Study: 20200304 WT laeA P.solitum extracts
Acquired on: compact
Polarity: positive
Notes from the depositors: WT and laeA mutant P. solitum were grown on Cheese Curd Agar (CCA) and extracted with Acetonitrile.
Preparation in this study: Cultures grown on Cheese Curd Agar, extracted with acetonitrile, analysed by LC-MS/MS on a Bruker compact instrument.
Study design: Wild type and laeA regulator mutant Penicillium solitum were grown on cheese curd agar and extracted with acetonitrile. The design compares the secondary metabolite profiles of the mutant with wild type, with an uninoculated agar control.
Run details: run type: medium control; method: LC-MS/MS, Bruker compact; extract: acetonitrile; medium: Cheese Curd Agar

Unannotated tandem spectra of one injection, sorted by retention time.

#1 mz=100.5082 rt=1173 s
MAJOR (over 25%): 97.934 / 98.982.

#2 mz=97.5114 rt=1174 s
MAJOR (over 25%): 95.950.

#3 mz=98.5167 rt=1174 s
MAJOR (over 25%): 97.932 / 97.953 / 98.056 / 98.947 / 98.981.

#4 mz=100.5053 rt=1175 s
MAJOR (over 25%): 95.953 / 96.009 / 97.939 / 98.962.

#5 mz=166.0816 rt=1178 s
MAJOR (over 25%): 103.054 / 120.083. MODERATE (5 to 25%): 97.968 / 104.061 / 105.034 / 107.049 / 113.962 / 118.942 / 120.120 / 121.079 / 128.948 / 133.013 / 148.984 / 151.023.

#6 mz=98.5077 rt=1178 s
MAJOR (over 25%): 97.952 / 98.957 / 98.986. MODERATE (5 to 25%): 97.981 / 98.006.

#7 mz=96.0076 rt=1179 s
MAJOR (over 25%): 96.008.

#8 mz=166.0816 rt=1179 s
MAJOR (over 25%): 103.054 / 120.081. MODERATE (5 to 25%): 97.964 / 98.950 / 114.960 / 121.081 / 133.014 / 151.018. MINOR (up to 5%): 95.061 / 96.934 / 110.071 / 113.970 / 118.087 / 162.903.

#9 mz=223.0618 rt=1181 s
MAJOR (over 25%): 97.968 / 113.962. MODERATE (5 to 25%): 95.972 / 116.973 / 118.942 / 141.958. MINOR (up to 5%): 98.971 / 100.931 / 126.968 / 127.976 / 128.935 / 131.976 / 159.966 / 207.029.

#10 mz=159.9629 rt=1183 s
MAJOR (over 25%): 106.991 / 113.960 / 116.975 / 117.932. MODERATE (5 to 25%): 96.937 / 97.968 / 121.006 / 124.967 / 125.003 / 128.950 / 131.978 / 134.991 / 135.945 / 145.942.

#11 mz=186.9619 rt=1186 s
MAJOR (over 25%): 97.969 / 116.971 / 118.964 / 126.967 / 127.975 / 128.962. MODERATE (5 to 25%): 98.966 / 100.930 / 117.977 / 118.943 / 119.970 / 133.011 / 151.025 / 169.036.

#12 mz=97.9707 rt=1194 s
MAJOR (over 25%): 96.011.

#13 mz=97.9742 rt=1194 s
MAJOR (over 25%): 95.950 / 96.007.

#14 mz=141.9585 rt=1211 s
MAJOR (over 25%): 113.963. MODERATE (5 to 25%): 97.970 / 98.981 / 108.924 / 115.058 / 116.970 / 118.956 / 118.966 / 122.968 / 126.942 / 126.967 / 128.936 / 130.982 / 131.970.

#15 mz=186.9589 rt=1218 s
MAJOR (over 25%): 97.967 / 98.961 / 116.972 / 118.942 / 126.966 / 128.965. MODERATE (5 to 25%): 96.935 / 99.964 / 100.957 / 113.961 / 117.976 / 118.970 / 120.964 / 129.967.

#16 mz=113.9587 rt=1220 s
MAJOR (over 25%): 96.008 / 97.063 / 98.004 / 108.956. MODERATE (5 to 25%): 95.969 / 98.087 / 100.938 / 100.965 / 105.015 / 107.010 / 108.005 / 111.943 / 111.964.

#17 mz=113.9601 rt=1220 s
MAJOR (over 25%): 96.082 / 98.006 / 107.013 / 113.962. MODERATE (5 to 25%): 95.047 / 97.008 / 97.080 / 98.999 / 100.948 / 101.006 / 101.958 / 105.013 / 106.040 / 108.009.

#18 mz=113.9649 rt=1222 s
MAJOR (over 25%): 96.079 / 96.962 / 97.067 / 97.967 / 98.006 / 107.013 / 108.959. MODERATE (5 to 25%): 96.011 / 97.082 / 99.001 / 100.958 / 105.047 / 106.014 / 111.950.

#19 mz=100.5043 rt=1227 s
MAJOR (over 25%): 95.952 / 97.932 / 98.952 / 98.987.

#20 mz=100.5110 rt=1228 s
MAJOR (over 25%): 97.929 / 98.981.
